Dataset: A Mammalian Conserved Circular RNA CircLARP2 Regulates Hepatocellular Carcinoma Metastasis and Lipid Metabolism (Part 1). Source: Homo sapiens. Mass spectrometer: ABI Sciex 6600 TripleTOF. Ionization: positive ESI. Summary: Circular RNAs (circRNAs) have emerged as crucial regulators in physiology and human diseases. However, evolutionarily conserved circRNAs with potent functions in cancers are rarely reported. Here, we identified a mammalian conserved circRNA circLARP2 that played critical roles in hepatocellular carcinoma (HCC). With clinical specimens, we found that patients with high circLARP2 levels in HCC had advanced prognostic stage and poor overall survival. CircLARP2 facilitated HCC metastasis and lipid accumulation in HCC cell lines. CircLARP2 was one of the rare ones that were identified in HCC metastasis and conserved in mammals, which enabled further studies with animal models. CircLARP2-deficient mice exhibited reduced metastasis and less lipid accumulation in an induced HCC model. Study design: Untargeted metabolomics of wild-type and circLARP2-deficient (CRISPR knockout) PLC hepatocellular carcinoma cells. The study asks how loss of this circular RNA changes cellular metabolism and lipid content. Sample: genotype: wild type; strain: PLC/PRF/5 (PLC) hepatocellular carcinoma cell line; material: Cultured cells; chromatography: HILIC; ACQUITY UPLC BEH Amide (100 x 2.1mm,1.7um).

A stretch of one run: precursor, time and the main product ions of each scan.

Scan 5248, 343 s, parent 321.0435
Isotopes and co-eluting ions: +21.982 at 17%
120.001 [15];
135.971 [15];
164.029 [30];
164.036 [15];
180.005 [100]

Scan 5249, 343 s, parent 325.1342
125.016 [100];
162.102 [10];
163.116 [10];
164.032 [10];
164.119 [29];
184.095 [81]

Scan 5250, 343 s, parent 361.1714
140.997 [100];
162.026 [50];
164.031 [25];
200.053 [25];
200.071 [100]

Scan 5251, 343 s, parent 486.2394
125.025 [10];
164.027 [10];
180.002 [3];
184.093 [100];
308.086 [3];
308.106 [7];
308.116 [3];
325.135 [10];
325.153 [3];
345.194 [10];
345.212 [7]

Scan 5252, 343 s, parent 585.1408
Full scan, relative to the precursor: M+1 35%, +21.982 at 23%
162.021 [7];
164.031 [15];
303.053 [29];
305.060 [7];
305.082 [15];
400.076 [7];
442.723 [7];
444.034 [7];
444.114 [100];
444.156 [7];
446.101 [15];
585.147 [15]

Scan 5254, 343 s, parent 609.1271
164.023 [15];
239.018 [31];
283.002 [15];
283.028 [15];
305.067 [15];
327.051 [31];
327.064 [31];
335.983 [15];
336.006 [15];
380.040 [62];
424.075 [92];
424.095 [61];
433.017 [31];
459.053 [31];
467.143 [15];
468.051 [15];
468.082 [100];
468.115 [95];
468.133 [31];
477.035 [31];
477.056 [31];
490.068 [31];
490.087 [15];
503.057 [15];
521.041 [31];
521.070 [46];
521.096 [31];
565.123 [46]

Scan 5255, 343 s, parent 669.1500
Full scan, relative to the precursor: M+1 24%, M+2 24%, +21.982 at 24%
164.034 [12];
305.038 [4];
305.062 [16];
305.080 [16];
305.089 [4];
325.132 [4];
387.077 [16];
402.071 [4];
424.040 [4];
424.075 [4];
444.716 [4];
444.733 [4];
446.104 [100];
468.079 [8];
468.121 [4];
477.035 [4];
521.086 [4];
528.109 [4];
528.164 [4];
550.059 [4];
550.086 [4];
565.070 [12];
565.123 [8];
587.144 [16];
587.178 [8];
609.111 [16];
609.139 [12];
609.166 [8]

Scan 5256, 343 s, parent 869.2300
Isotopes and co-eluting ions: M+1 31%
164.016 [3];
305.062 [7];
305.080 [3];
446.062 [3];
446.101 [30];
446.151 [3];
587.158 [58];
587.216 [3];
609.142 [3];
706.132 [3];
706.158 [3];
706.192 [3];
728.119 [7];
728.187 [65];
728.210 [19];
728.259 [7];
750.166 [29];
809.129 [3];
866.462 [3];
869.219 [100]

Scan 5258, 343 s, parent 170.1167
55.058 [33];
67.053 [33];
81.071 [33];
83.072 [67];
84.075 [33];
84.083 [33];
96.082 [33];
125.121 [33];
128.068 [100];
128.081 [100]

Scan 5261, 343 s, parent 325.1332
120.003 [5];
125.019 [100];
162.107 [5];
163.112 [5];
164.025 [16];
184.089 [58];
308.175 [5]

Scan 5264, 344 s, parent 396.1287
113.978 [7];
189.016 [100];
233.049 [7]

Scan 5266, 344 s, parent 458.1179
119.997 [11];
134.018 [6];
164.029 [86];
167.019 [6];
176.044 [100];
273.053 [6];
294.964 [6];
294.976 [17];
295.015 [6];
305.050 [11];
317.055 [6];
317.080 [35];
339.016 [11]

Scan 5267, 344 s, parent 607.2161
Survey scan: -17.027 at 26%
120.058 [8];
142.032 [8];
164.034 [38];
184.095 [100];
206.070 [8];
288.031 [8];
305.055 [15];
305.070 [15];
325.135 [68];
347.102 [8];
378.029 [8];
378.048 [8];
429.052 [15];
429.070 [38];
446.089 [15];
446.118 [30];
466.150 [15];
466.180 [30];
519.058 [15]

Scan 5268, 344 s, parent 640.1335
142.044 [10];
164.031 [100];
164.043 [21];
184.091 [10];
305.072 [41];
305.097 [10];
349.019 [10];
411.019 [10];
411.036 [10];
446.050 [10];
446.101 [73];
446.145 [31];
490.050 [31];
490.068 [10];
499.031 [10];
543.042 [10];
552.042 [10];
587.134 [21];
587.155 [10];
596.044 [10];
631.099 [21];
631.145 [21]

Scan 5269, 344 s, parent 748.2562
164.032 [20];
179.998 [40];
184.091 [80];
288.036 [20];
305.067 [20];
429.052 [20];
429.084 [20];
446.083 [20];
446.101 [60];
446.127 [20];
466.159 [100];
466.205 [40];
570.132 [100];
587.144 [40];
607.191 [20];
629.142 [20];
704.125 [20]

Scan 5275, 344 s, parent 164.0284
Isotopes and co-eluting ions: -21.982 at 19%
43.016 [21];
43.021 [6];
44.019 [4];
44.048 [4];
45.021 [4];
57.031 [4];
58.067 [6];
59.070 [6];
60.080 [16];
61.085 [4];
62.981 [100];
85.026 [6];
86.031 [6];
87.029 [6];
102.087 [9];
104.038 [4];
104.093 [4];
105.038 [6];
119.994 [4]

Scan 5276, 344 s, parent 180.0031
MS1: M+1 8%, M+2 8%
78.954 [100];
134.060 [100]

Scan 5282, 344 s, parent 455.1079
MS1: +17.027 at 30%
120.001 [6];
164.029 [16];
173.023 [100];
270.032 [3];
270.048 [3];
291.974 [3];
305.075 [3];
314.049 [9];
314.072 [31];
323.131 [3];
455.103 [9]

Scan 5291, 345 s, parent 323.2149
40.961 [7];
85.026 [7];
103.034 [13];
120.080 [7];
137.967 [7];
162.109 [100];
173.031 [20];
181.992 [7]

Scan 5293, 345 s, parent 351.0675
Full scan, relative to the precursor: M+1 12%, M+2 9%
335.079 [50];
335.102 [100]

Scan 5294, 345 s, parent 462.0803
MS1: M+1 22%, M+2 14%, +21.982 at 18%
135.989 [6];
164.029 [19];
164.043 [8];
180.000 [100];
305.065 [11];
321.038 [11];
321.048 [6];
343.030 [6]

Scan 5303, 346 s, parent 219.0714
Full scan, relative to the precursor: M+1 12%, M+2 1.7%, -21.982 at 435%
62.981 [100]

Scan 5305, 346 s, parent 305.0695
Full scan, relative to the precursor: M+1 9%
62.981 [9];
120.000 [55];
164.027 [100]

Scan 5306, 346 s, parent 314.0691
119.992 [3];
120.006 [7];
164.023 [10];
164.036 [7];
173.029 [100]

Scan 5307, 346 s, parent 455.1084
120.003 [3];
164.027 [19];
173.029 [100];
314.064 [25];
455.109 [4]

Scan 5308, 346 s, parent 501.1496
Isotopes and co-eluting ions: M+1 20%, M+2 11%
120.003 [4];
164.029 [30];
173.020 [4];
173.031 [4];
189.003 [11];
189.014 [7];
219.077 [100];
305.065 [7];
316.067 [4];
316.100 [4];
360.025 [4];
360.065 [7];
360.092 [25];
360.119 [29];
368.258 [4];
457.168 [4];
501.152 [7]

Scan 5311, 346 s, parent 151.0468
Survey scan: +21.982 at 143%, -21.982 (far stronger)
56.049 [100];
62.012 [100];
107.057 [100]

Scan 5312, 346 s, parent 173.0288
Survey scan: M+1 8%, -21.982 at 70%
98.981 [100]

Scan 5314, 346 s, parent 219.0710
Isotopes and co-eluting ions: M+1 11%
62.983 [50];
70.062 [50];
84.080 [100]

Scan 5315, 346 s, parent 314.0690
164.023 [6];
173.025 [100]

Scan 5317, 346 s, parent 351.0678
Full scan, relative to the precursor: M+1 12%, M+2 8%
70.062 [33];
188.995 [33];
220.078 [33];
254.056 [33];
261.074 [33];
335.077 [33];
351.070 [100]

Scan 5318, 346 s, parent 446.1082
120.005 [5];
164.027 [100];
305.065 [15]

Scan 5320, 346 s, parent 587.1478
164.029 [18];
305.065 [47];
446.107 [100]

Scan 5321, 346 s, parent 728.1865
305.067 [10];
446.107 [100];
587.151 [20];
609.121 [8];
609.156 [6];
728.188 [19]

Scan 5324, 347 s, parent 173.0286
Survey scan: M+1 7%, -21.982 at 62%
98.984 [100]

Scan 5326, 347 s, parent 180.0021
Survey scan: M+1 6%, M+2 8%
70.060 [33];
78.957 [100];
107.024 [33]

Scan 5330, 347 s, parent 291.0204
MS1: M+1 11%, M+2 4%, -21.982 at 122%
124.932 [7];
145.995 [4];
190.018 [7];
198.972 [100]

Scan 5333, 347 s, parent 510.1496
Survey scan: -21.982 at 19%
164.025 [11];
173.031 [100];
219.062 [18];
305.075 [6];
314.067 [18];
369.116 [28];
369.140 [8];
446.128 [6];
455.118 [6]

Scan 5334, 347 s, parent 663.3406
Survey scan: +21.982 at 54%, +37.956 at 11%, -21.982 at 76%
173.036 [1];
219.058 [1];
235.040 [1];
305.063 [1];
326.109 [1];
369.084 [1];
446.092 [1];
446.131 [1];
455.088 [1];
462.064 [1];
462.094 [1];
464.090 [2];
464.120 [2];
467.128 [1];
484.050 [2];
502.144 [1];
504.070 [1];
519.129 [1];
522.146 [2];
544.081 [2];
544.121 [1];
559.087 [2];
564.253 [1];
564.283 [2];
603.089 [1];
603.133 [2];
645.325 [1];
663.344 [100]

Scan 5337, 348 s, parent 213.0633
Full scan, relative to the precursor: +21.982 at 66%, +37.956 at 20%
123.086 [100]

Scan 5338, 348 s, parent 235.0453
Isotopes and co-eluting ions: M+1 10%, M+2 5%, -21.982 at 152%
57.072 [100];
179.113 [100]

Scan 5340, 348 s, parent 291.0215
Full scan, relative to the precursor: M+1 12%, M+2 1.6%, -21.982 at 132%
124.942 [6];
198.975 [100]

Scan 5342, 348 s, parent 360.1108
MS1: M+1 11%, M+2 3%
62.983 [7];
120.004 [7];
134.974 [5];
164.030 [26];
219.072 [100]

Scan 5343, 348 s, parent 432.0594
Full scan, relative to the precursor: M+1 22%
74.058 [4];
102.050 [4];
120.066 [14];
164.034 [17];
173.029 [7];
176.038 [5];
198.977 [63];
220.948 [5];
272.995 [5];
291.024 [100];
432.058 [5]

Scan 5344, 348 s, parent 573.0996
120.001 [6];
164.025 [11];
198.973 [11];
220.957 [4];
291.027 [74];
305.062 [6];
305.089 [9];
312.999 [4];
340.002 [9];
340.020 [9];
361.996 [12];
362.017 [11];
388.023 [4];
430.716 [4];
432.058 [100];
481.054 [9];
573.105 [43]

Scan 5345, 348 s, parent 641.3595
115.082 [3];
129.061 [3];
141.096 [3];
164.020 [3];
164.038 [3];
171.115 [6];
173.025 [3];
180.009 [3];
188.997 [3];
226.108 [3];
226.125 [3];
283.129 [3];
283.155 [3];
285.145 [3];
285.164 [3];
354.178 [11];
374.021 [9];
425.207 [6];
425.242 [6];
425.262 [6];
446.094 [9];
446.118 [6];
453.240 [25];
496.300 [6];
496.319 [6];
524.276 [15];
623.335 [6];
641.360 [100]

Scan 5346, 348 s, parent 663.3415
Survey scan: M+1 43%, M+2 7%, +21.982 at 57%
173.036 [3];
314.062 [1];
323.058 [1];
326.078 [1];
446.112 [1];
453.246 [1];
455.106 [1];
467.100 [1];
522.000 [1];
522.151 [1];
544.070 [3];
559.100 [3];
564.245 [1];
564.292 [1];
603.105 [1];
603.129 [1];
641.339 [1];
641.392 [1];
661.227 [1];
661.263 [3];
661.292 [1];
663.339 [100]

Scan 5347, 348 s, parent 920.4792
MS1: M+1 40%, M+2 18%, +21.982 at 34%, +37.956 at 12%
663.288 [1];
663.346 [1];
799.055 [1];
801.082 [1];
815.039 [1];
859.530 [1];
917.558 [1];
917.600 [2];
917.617 [1];
917.647 [1];
920.472 [100]

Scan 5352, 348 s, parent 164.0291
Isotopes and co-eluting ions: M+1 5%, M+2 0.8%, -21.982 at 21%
58.067 [5];
62.982 [100];
87.033 [5];
120.000 [5]

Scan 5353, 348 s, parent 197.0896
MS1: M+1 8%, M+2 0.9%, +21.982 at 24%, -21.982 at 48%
152.067 [100]

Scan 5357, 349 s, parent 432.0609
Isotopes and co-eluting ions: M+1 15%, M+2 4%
120.004 [4];
120.066 [5];
164.027 [19];
198.977 [74];
220.961 [5];
291.022 [100];
313.002 [4]
